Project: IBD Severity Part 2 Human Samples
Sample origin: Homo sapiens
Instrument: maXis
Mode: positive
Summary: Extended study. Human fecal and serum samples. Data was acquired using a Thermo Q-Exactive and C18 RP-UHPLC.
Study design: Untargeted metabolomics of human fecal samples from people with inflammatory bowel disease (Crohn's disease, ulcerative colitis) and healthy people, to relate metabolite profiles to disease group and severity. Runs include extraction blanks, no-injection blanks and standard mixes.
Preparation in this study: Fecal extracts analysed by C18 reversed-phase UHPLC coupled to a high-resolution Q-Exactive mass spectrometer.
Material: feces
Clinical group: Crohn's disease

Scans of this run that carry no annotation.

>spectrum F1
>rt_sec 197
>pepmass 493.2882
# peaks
peak 265.0867 100
peak 266.0909 26
peak 229.2030 24
peak 155.1180 18
peak 251.0696 17
peak 419.1991 13
peak 119.0473 10
peak 120.0570 10
peak 129.1363 9
peak 98.0976 8
peak 450.2349 8
peak 322.1399 7
peak 464.2549 7
peak 214.1911 7
peak 212.1787 6
peak 298.1201 6
peak 393.2187 6
peak 84.0809 6
peak 110.0691 5
peak 451.2323 5
peak 476.2493 5
peak 271.0782 5
peak 123.0413 5
peak 350.1128 5
peak 361.9278 5
peak 309.7840 5
END

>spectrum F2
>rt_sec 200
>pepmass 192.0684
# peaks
peak 128.0492 100
peak 146.0599 51
peak 132.0433 24
peak 118.0656 8
peak 75.0227 7
peak 91.0541 7
peak 129.0518 7
peak 147.0628 7
peak 104.0486 6
peak 105.0417 5
peak 133.0446 3
peak 81.0330 3
peak 77.0380 3
peak 95.0483 3
peak 103.0529 3
peak 117.0575 3
END

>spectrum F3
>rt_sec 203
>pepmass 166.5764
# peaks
peak 136.0558 100
peak 163.0666 92
peak 148.0550 67
peak 84.9598 54
peak 155.0594 48
peak 161.0287 28
peak 135.0464 24
peak 128.0504 20
peak 134.0406 20
peak 116.0484 18
peak 109.0445 16
peak 132.0242 15
peak 154.0636 14
peak 164.0729 13
peak 137.0555 12
peak 149.0509 11
peak 102.9699 10
peak 146.0394 9
peak 160.0417 9
peak 156.0656 8
peak 117.0558 8
peak 148.0220 8
peak 89.0396 7
peak 152.0521 6
peak 129.0432 6
peak 132.0459 5
peak 114.0320 5
peak 133.0482 5
END

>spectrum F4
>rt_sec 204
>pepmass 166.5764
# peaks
peak 136.0555 100
peak 163.0659 71
peak 148.0557 59
peak 155.0593 52
peak 135.0472 37
peak 84.9598 35
peak 161.0256 33
peak 116.0490 31
peak 109.0455 28
peak 132.0231 18
peak 134.0396 15
peak 134.0565 13
peak 161.0514 12
peak 107.0285 11
peak 158.0410 11
peak 137.0605 10
peak 128.0479 10
peak 154.0673 10
peak 146.0396 9
peak 114.0347 8
peak 133.0289 8
peak 152.0502 8
peak 160.0380 8
peak 164.0664 7
peak 89.0395 7
peak 156.0655 7
peak 118.0275 6
peak 149.0596 6
END

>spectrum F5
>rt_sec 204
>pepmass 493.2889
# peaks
peak 493.2824 100
peak 265.0858 99
peak 229.2043 31
peak 251.0710 29
peak 155.1178 22
peak 119.0482 20
peak 266.0902 20
peak 169.1326 15
peak 464.2552 13
peak 214.1912 12
peak 437.2368 11
peak 253.0826 11
peak 98.0943 10
peak 120.0560 9
peak 215.1406 8
peak 156.1213 8
peak 230.2060 7
peak 322.1420 6
peak 329.1573 6
peak 129.1364 6
peak 219.0854 6
peak 269.0818 6
peak 419.2061 6
peak 91.0532 6
peak 231.1123 5
peak 465.2636 5
peak 366.1689 5
peak 420.2073 5
END

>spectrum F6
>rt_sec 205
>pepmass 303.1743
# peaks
peak 180.1017 100
peak 124.0755 47
peak 121.0888 33
peak 120.0807 21
peak 138.0880 15
peak 96.0811 14
peak 106.0647 11
peak 110.0961 10
peak 134.0939 9
peak 81.0569 8
peak 181.1063 8
peak 115.0528 7
peak 107.0687 6
peak 121.0616 6
peak 88.9524 6
peak 79.0547 6
peak 227.0663 6
peak 156.0740 5
peak 144.0830 5
peak 191.2045 5
END

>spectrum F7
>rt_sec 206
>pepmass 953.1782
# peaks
peak 332.1411 100
peak 333.1440 30
peak 622.0332 12
peak 334.1423 6
peak 595.2343 2
peak 137.0523 2
END

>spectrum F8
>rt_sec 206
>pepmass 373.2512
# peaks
peak 288.1505 100
peak 245.1075 74
peak 332.1418 31
peak 231.0977 18
peak 205.0739 17
peak 268.1501 17
peak 203.0629 16
peak 246.1166 15
peak 289.1534 11
peak 86.0945 10
peak 333.1390 9
peak 248.9805 8
peak 247.9388 8
peak 251.9247 8
peak 229.0788 7
peak 227.1046 7
peak 288.9814 7
peak 239.0965 6
peak 271.0846 6
peak 204.0685 6
END

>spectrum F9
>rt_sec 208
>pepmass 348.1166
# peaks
peak 247.0272 100
peak 330.1007 66
peak 249.0251 35
peak 332.0995 23
peak 331.1051 21
peak 248.0294 13
peak 225.0564 10
peak 220.0328 6
peak 221.0450 6
peak 253.0865 5
peak 304.1015 5
peak 294.1261 5
peak 86.0994 3
peak 278.0419 3
peak 238.1364 3
peak 122.0619 3
peak 302.1059 3
peak 267.0370 3
peak 160.0863 3
peak 87.0995 3
peak 334.8815 3
peak 259.0336 3
peak 333.1046 3
peak 289.0629 3
peak 303.1071 3
peak 238.0593 3
peak 230.9355 2
peak 152.1071 2
END

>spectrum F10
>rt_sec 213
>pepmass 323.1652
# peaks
peak 164.0700 100
peak 136.0755 73
peak 124.0755 44
peak 165.0746 20
peak 138.0909 10
peak 96.0824 7
peak 137.0790 7
peak 199.0807 5
peak 106.0665 5
peak 182.0830 5
peak 122.0587 5
peak 81.0584 4
peak 84.0809 4
peak 260.9384 4
END

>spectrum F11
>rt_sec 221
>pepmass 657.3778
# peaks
peak 622.0248 100
peak 397.1144 57
peak 654.3107 57
peak 427.2392 50
peak 654.2738 50
peak 224.1386 50
peak 186.1333 49
peak 342.0879 45
END

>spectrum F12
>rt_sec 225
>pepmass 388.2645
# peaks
peak 137.0597 100
peak 112.0867 49
peak 95.0602 41
peak 371.2368 27
peak 372.2355 18
peak 386.1145 10
peak 353.2508 9
peak 132.0809 8
peak 275.0607 8
peak 363.1236 8
END

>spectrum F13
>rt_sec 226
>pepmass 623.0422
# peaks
peak 540.0059 100
peak 477.9883 34
peak 558.0177 33
peak 393.9712 19
peak 455.9869 14
peak 413.9784 12
peak 475.9928 12
peak 541.0087 11
peak 415.9718 11
peak 351.9600 8
peak 331.9503 6
peak 289.9404 6
peak 353.9535 6
peak 478.9922 5
peak 373.9620 4
peak 125.9912 4
peak 291.9370 4
END

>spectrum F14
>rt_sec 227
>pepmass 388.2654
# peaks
peak 137.0588 100
peak 95.0606 47
peak 112.0870 30
peak 360.2374 7
peak 138.0643 6
peak 371.2325 6
peak 82.0654 4
peak 180.1030 4
peak 179.1091 4
peak 231.1173 4
peak 383.0182 4
peak 122.0371 3
END

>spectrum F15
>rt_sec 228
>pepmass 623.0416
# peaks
peak 623.0327 100
peak 540.0052 84
peak 558.0176 30
peak 477.9880 29
peak 475.9947 21
peak 393.9693 21
peak 455.9899 15
peak 541.0101 13
peak 415.9683 9
peak 331.9544 9
peak 413.9740 7
peak 457.9873 6
peak 351.9589 5
peak 478.9863 4
peak 269.9378 4
peak 290.9321 4
peak 559.0159 4
END

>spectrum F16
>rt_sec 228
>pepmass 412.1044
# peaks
peak 314.1296 100
peak 332.1406 99
peak 231.0564 25
peak 315.1331 21
peak 333.1430 19
peak 334.1488 4
peak 232.0569 4
peak 294.1285 3
peak 312.1334 2
peak 272.0855 2
END

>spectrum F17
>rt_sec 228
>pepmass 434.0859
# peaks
peak 416.0693 100
peak 434.0811 86
peak 354.1216 35
peak 417.0718 26
peak 272.0822 17
peak 307.1867 14
peak 195.1158 8
peak 355.1210 8
peak 336.1187 7
peak 244.0671 6
peak 253.0366 6
peak 332.1430 6
peak 299.0748 5
peak 131.9726 5
peak 418.0784 5
peak 180.1015 5
peak 343.1630 5
peak 295.0751 5
peak 143.1149 5
peak 242.0806 4
peak 273.0851 4
peak 342.1108 4
peak 130.0679 4
peak 267.0517 4
peak 84.0794 4
peak 261.0698 4
END

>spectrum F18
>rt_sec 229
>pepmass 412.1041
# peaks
peak 314.1299 100
peak 332.1405 90
peak 231.0563 19
peak 333.1441 18
peak 315.1328 17
peak 232.0631 3
peak 312.1372 3
peak 316.1374 3
peak 294.1255 2
END

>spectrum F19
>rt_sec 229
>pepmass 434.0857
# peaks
peak 416.0695 100
peak 354.1221 46
peak 417.0733 28
peak 272.0808 12
peak 418.0621 12
peak 332.1419 9
peak 180.1030 8
peak 355.1242 8
peak 131.9725 7
peak 282.1146 6
peak 233.0269 5
peak 86.0969 5
peak 314.1193 5
peak 174.0701 4
peak 241.0336 4
peak 395.0092 4
peak 166.0968 4
peak 263.0484 4
peak 245.0697 4
peak 222.1192 4
peak 269.1011 4
peak 326.0724 4
END

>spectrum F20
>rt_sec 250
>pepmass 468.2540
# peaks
peak 344.1729 100
peak 285.1581 19
peak 343.1629 15
peak 345.1754 14
peak 156.0755 9
peak 110.0715 5
peak 271.1445 5
peak 466.2893 4
peak 180.1026 4
peak 120.0830 4
peak 286.1602 3
peak 468.2502 3
peak 225.1381 3
peak 148.1100 3
peak 211.1230 3
peak 284.1541 2
peak 346.1814 2
peak 131.0021 2
peak 402.4438 2
END

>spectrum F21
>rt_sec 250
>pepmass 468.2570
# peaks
peak 344.1731 100
peak 156.0763 44
peak 110.0713 42
peak 285.1603 34
peak 343.1654 30
peak 345.1773 25
peak 271.1409 6
peak 286.1649 6
peak 180.1035 5
peak 225.1373 4
peak 329.1469 4
peak 301.1556 4
peak 283.1404 3
peak 107.0811 3
peak 70.0662 3
peak 212.1236 3
peak 67.0563 3
peak 223.1032 3
peak 346.1794 2
peak 99.0853 2
peak 95.0618 2
peak 406.8363 2
peak 466.2747 2
peak 116.0729 2
peak 243.1447 2
peak 353.1455 2
END

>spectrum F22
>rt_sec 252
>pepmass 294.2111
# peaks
peak 137.0595 100
peak 100.1117 74
peak 138.0631 11
peak 122.0363 9
peak 101.1152 8
peak 94.0405 7
peak 83.0860 4
peak 84.0810 4
peak 140.9166 4
peak 179.0768 3
peak 122.9887 2
peak 84.9622 2
peak 123.0373 2
peak 246.9225 2
END

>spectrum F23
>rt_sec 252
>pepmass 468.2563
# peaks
peak 344.1723 100
peak 156.0748 30
peak 345.1805 18
peak 343.1662 17
peak 285.1637 16
peak 110.0714 11
peak 180.1037 7
peak 200.1160 5
peak 372.7075 5
peak 150.0536 5
peak 206.0859 5
peak 466.2873 5
peak 277.0576 5
peak 202.0840 5
peak 281.1290 4
peak 419.1714 4
peak 301.1557 4
peak 247.0973 4
peak 192.1497 4
peak 263.0836 4
END

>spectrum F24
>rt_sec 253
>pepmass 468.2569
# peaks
peak 344.1722 100
peak 110.0712 40
peak 156.0765 32
peak 345.1750 25
peak 285.1587 25
peak 343.1674 21
peak 271.1443 9
peak 286.1619 7
peak 283.1430 6
peak 157.0810 5
peak 180.1009 4
peak 346.1757 3
peak 212.1316 3
peak 325.1552 3
peak 166.0867 3
peak 216.1075 2
peak 121.0900 2
peak 211.1216 2
peak 225.1386 2
peak 124.0751 2
peak 313.1217 2
END

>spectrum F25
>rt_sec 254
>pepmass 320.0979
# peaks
peak 307.0836 100
peak 279.0894 20
peak 308.0873 19
peak 280.0909 8
peak 218.0437 7
peak 292.1000 7
peak 277.0751 5
peak 107.0479 5
peak 290.0714 4
peak 163.0347 4
peak 293.0489 4
peak 106.0618 4
peak 217.0434 4
peak 234.1590 4
END

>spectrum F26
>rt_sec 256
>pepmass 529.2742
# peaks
peak 239.1027 100
peak 386.1721 16
peak 224.0802 13
peak 240.1058 12
peak 180.0977 5
peak 387.1780 4
peak 327.1560 4
peak 374.1736 4
peak 388.1871 3
peak 314.1498 2
peak 241.1081 2
END

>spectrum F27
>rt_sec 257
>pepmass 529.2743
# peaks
peak 239.1022 100
peak 386.1702 18
peak 224.0807 13
peak 240.1063 11
peak 180.1019 6
peak 327.1581 5
peak 387.1763 4
peak 388.1890 4
peak 374.1703 3
peak 241.1103 2
END

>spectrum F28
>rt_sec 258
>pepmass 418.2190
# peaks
peak 294.1360 100
peak 295.1398 38
peak 235.1238 18
peak 124.0758 13
peak 249.1364 10
peak 180.1004 10
peak 120.0814 9
peak 296.8950 5
peak 107.0723 4
peak 279.1143 4
peak 296.1460 4
peak 188.9135 4
peak 291.0894 4
peak 208.0352 4
peak 174.9006 3
peak 296.1097 3
END

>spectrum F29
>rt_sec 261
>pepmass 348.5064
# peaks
peak 337.1301 100
peak 336.1235 73
peak 308.1266 37
peak 322.1079 32
peak 320.1254 8
peak 323.1112 7
peak 307.1295 4
peak 320.0950 3
peak 138.9714 3
peak 329.1188 3
peak 124.0748 3
peak 228.9826 2
END

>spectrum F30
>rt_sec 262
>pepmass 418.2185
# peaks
peak 294.1373 100
peak 295.1389 25
peak 95.0623 13
peak 137.0600 9
peak 416.2881 9
peak 249.1413 9
peak 120.0788 6
peak 174.0513 5
peak 235.1193 5
peak 293.1404 4
peak 180.0976 4
peak 130.0640 4
peak 231.1143 4
peak 264.0357 4
peak 106.0251 4
peak 188.9183 4
peak 112.0866 4
peak 268.9805 3
END

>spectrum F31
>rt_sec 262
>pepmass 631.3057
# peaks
peak 341.1335 100
peak 342.1375 14
peak 488.2012 14
peak 180.1013 14
peak 343.1342 13
peak 489.2007 10
peak 297.1443 8
peak 506.2031 8
peak 323.1357 7
peak 629.2732 7
peak 240.1074 7
peak 450.2073 7
peak 267.1361 6
peak 510.2833 6
peak 291.1001 6
peak 303.1722 6
peak 326.1630 5
peak 124.0740 5
peak 247.1128 5
peak 465.2220 5
END

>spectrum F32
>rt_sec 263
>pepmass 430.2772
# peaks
peak 137.0591 100
peak 430.2708 99
peak 154.0968 64
peak 95.0605 56
peak 371.2346 31
peak 112.0862 17
peak 388.2581 15
peak 136.0881 15
peak 155.0992 9
peak 138.0633 8
peak 96.0622 7
peak 306.0978 5
peak 372.2358 5
peak 180.1030 5
peak 90.9758 5
peak 137.0874 4
peak 231.1089 4
peak 166.0865 4
peak 141.1294 3
peak 177.1380 3
peak 243.1087 3
END

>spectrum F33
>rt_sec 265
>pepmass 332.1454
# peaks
peak 320.0915 100
peak 292.0973 70
peak 306.0759 43
peak 278.0814 40
peak 321.0996 37
peak 304.0971 30
peak 318.0777 8
peak 291.0887 6
peak 307.0847 5
peak 275.0947 4
peak 243.1499 4
peak 245.1263 3
peak 263.0957 3
peak 125.0824 3
END

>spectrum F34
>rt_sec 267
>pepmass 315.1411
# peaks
peak 125.0839 100
peak 124.0746 70
peak 126.0900 59
peak 110.0584 32
peak 232.1298 10
peak 285.1036 9
peak 297.0826 9
peak 107.0868 8
peak 196.8991 8
peak 127.0969 7
peak 263.1010 7
peak 213.1214 7
peak 283.1042 6
END

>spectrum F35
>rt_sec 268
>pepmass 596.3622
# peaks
peak 344.1697 100
peak 345.1720 98
peak 343.1654 42
peak 593.3223 37
peak 470.2619 22
peak 468.2416 15
peak 346.1767 12
peak 469.2445 11
peak 467.2393 10
peak 596.3602 8
peak 594.3292 6
peak 471.2665 5
peak 592.3270 2
END

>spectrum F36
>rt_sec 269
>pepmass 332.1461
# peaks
peak 320.0924 100
peak 292.0977 59
peak 306.0761 34
peak 278.0836 34
peak 304.0957 25
peak 245.1091 24
peak 321.1015 17
peak 243.1457 10
peak 110.0590 10
peak 332.1488 8
peak 213.1005 8
peak 307.0789 8
peak 318.0828 8
peak 314.1319 7
peak 201.9436 7
peak 263.0918 6
peak 291.0896 6
peak 176.0746 6
peak 186.1231 6
peak 192.0669 6
peak 118.9992 6
peak 327.1023 6
END

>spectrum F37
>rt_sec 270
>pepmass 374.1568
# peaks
peak 356.1406 100
peak 374.1512 78
peak 243.0569 57
peak 231.0562 27
peak 357.1440 23
peak 230.0490 16
peak 244.0595 10
peak 272.0841 10
peak 215.0259 8
peak 232.0580 4
peak 295.0954 3
peak 249.0670 3
peak 261.0686 3
peak 300.0767 3
peak 253.0856 3
peak 271.0770 3
peak 358.1446 3
peak 217.0417 2
END

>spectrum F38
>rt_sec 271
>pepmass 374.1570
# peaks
peak 356.1401 100
peak 243.0567 58
peak 231.0558 28
peak 357.1422 20
peak 230.0486 16
peak 272.0835 10
peak 244.0602 9
peak 215.0255 9
peak 232.0581 4
peak 249.0672 4
peak 358.1462 3
peak 253.0867 3
peak 217.0408 3
peak 300.0769 3
peak 314.1288 3
peak 295.0945 3
peak 258.0680 2
peak 271.0777 2
peak 261.0671 2
peak 314.0949 2
END

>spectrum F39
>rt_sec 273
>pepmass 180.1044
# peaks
peak 120.0808 100
peak 121.0884 42
peak 106.0650 37
peak 105.0570 14
peak 107.0723 11
peak 91.0551 8
peak 104.0519 8
peak 79.0539 6
peak 122.9497 5
peak 93.0676 5
peak 176.9835 4
peak 94.0645 3
peak 118.0664 3
END

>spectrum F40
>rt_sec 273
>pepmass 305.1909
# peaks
peak 180.1013 100
peak 120.0808 19
peak 121.0878 18
peak 181.1052 11
peak 162.0903 8
peak 122.0910 2
peak 138.0905 2
END

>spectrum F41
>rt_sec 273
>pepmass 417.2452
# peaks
peak 137.0593 100
peak 123.0548 62
peak 141.0661 27
peak 138.0620 10
peak 399.2266 6
peak 290.0975 4
peak 122.0375 3
peak 95.0599 3
peak 142.0679 2
peak 124.0613 2
END

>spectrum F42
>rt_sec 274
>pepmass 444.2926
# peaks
peak 137.0590 100
peak 95.0607 88
peak 168.1115 59
peak 371.2357 50
peak 388.2649 44
peak 112.0872 38
peak 430.3327 23
peak 150.1029 18
peak 169.1166 15
peak 372.2405 9
peak 96.0616 9
peak 138.0615 9
peak 231.1080 9
peak 166.0835 7
peak 113.0913 6
peak 428.3145 6
peak 389.2628 6
peak 382.3566 5
peak 110.0591 5
peak 307.9286 5
END

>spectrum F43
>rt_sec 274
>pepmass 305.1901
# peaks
peak 180.1021 100
peak 121.0897 20
peak 120.0794 18
peak 162.0894 8
peak 134.0970 7
peak 181.1055 6
peak 96.0853 3
peak 106.0655 3
peak 282.9931 3
peak 234.9162 3
END

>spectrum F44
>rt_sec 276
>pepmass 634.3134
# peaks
peak 332.1411 100
peak 180.1015 95
peak 303.1723 40
peak 327.1685 26
peak 314.1330 19
peak 333.1429 19
peak 328.1719 15
peak 181.1062 11
peak 315.1326 8
peak 343.1660 5
peak 301.1560 5
peak 334.1496 5
peak 219.1147 4
peak 335.1458 4
peak 304.1773 4
peak 320.0915 4
peak 197.1037 3
peak 124.0720 3
END

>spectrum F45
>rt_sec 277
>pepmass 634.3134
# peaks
peak 332.1410 100
peak 180.1010 75
peak 303.1708 46
peak 333.1433 17
peak 327.1652 16
peak 314.1342 14
peak 343.1657 10
peak 182.1046 9
peak 328.1807 8
peak 304.1754 8
peak 124.0763 7
peak 181.1056 7
peak 508.2125 7
peak 86.0956 7
peak 344.1431 6
peak 303.1288 5
peak 320.1039 5
peak 483.7000 5
peak 513.2541 5
END

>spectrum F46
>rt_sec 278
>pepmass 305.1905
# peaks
peak 180.1019 100
peak 121.0880 23
peak 120.0800 21
peak 162.0903 9
peak 181.1006 6
peak 124.0745 5
peak 122.0904 4
peak 84.9602 3
peak 97.0618 3
peak 107.0724 3
peak 145.0775 3
peak 159.0275 3
peak 224.9201 3
peak 190.8558 3
peak 96.0800 2
peak 106.0635 2
peak 176.9276 2
END

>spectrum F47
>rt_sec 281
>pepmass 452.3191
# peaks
peak 110.0709 100
peak 156.0772 46
peak 406.3087 39
peak 407.3097 13
peak 95.0604 10
peak 408.3228 9
peak 111.0638 6
peak 86.0965 5
peak 93.0685 4
peak 166.0841 4
peak 83.0619 4
peak 139.0474 4
peak 436.1241 4
END

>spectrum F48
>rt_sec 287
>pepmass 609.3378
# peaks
peak 180.1021 100
peak 89.0592 53
peak 303.1692 45
peak 133.0865 35
peak 73.0281 22
peak 124.0802 21
peak 304.1765 16
peak 484.2487 14
peak 177.1107 13
peak 485.2496 10
peak 102.0673 9
peak 252.0179 9
peak 80.0530 9
peak 164.0733 8
peak 182.1075 8
peak 287.1352 8
peak 182.0787 7
peak 429.2319 7
peak 146.0966 7
peak 111.0703 7
peak 597.4804 7
peak 168.1020 6
peak 317.1555 6
peak 166.0956 6
peak 336.1172 6
peak 114.0598 6
peak 188.9140 6
peak 393.2091 5
END

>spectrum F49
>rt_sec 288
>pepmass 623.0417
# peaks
peak 623.0327 100
peak 540.0062 100
peak 477.9899 35
peak 558.0181 30
peak 475.9960 18
peak 393.9738 15
peak 455.9896 14
peak 415.9727 11
peak 331.9527 10
peak 541.0065 9
peak 413.9783 9
peak 351.9617 7
peak 289.9409 6
peak 133.0856 5
peak 478.9912 5
peak 329.9584 5
peak 395.9655 4
peak 89.0609 4
peak 269.9343 4
END

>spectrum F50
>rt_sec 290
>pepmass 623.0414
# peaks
peak 623.0323 100
peak 540.0071 90
peak 477.9879 35
peak 558.0153 30
peak 475.9922 18
peak 393.9702 15
peak 455.9879 15
peak 413.9762 12
peak 541.0085 9
peak 415.9700 8
peak 331.9538 8
peak 351.9575 5
peak 457.9840 5
peak 290.9286 5
peak 478.9892 4
peak 352.9441 4
peak 125.9922 4
peak 247.9324 4
END

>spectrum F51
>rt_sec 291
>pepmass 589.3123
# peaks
peak 464.2187 100
peak 465.2250 63
peak 466.2320 32
peak 421.2367 21
peak 406.2138 20
peak 348.2077 20
peak 343.1646 16
peak 392.1971 12
peak 467.2361 11
peak 346.1932 9
peak 447.2141 8
peak 422.2420 7
peak 133.0865 7
peak 405.2032 6
peak 349.2117 6
peak 89.0598 6
peak 407.2118 5
peak 73.0286 5
peak 393.2018 4
peak 333.1830 4
peak 301.1545 3
peak 300.1406 3
peak 299.1397 3
peak 394.2035 3
peak 102.0653 2
peak 344.1769 2
peak 347.1980 2
peak 462.1976 2
END
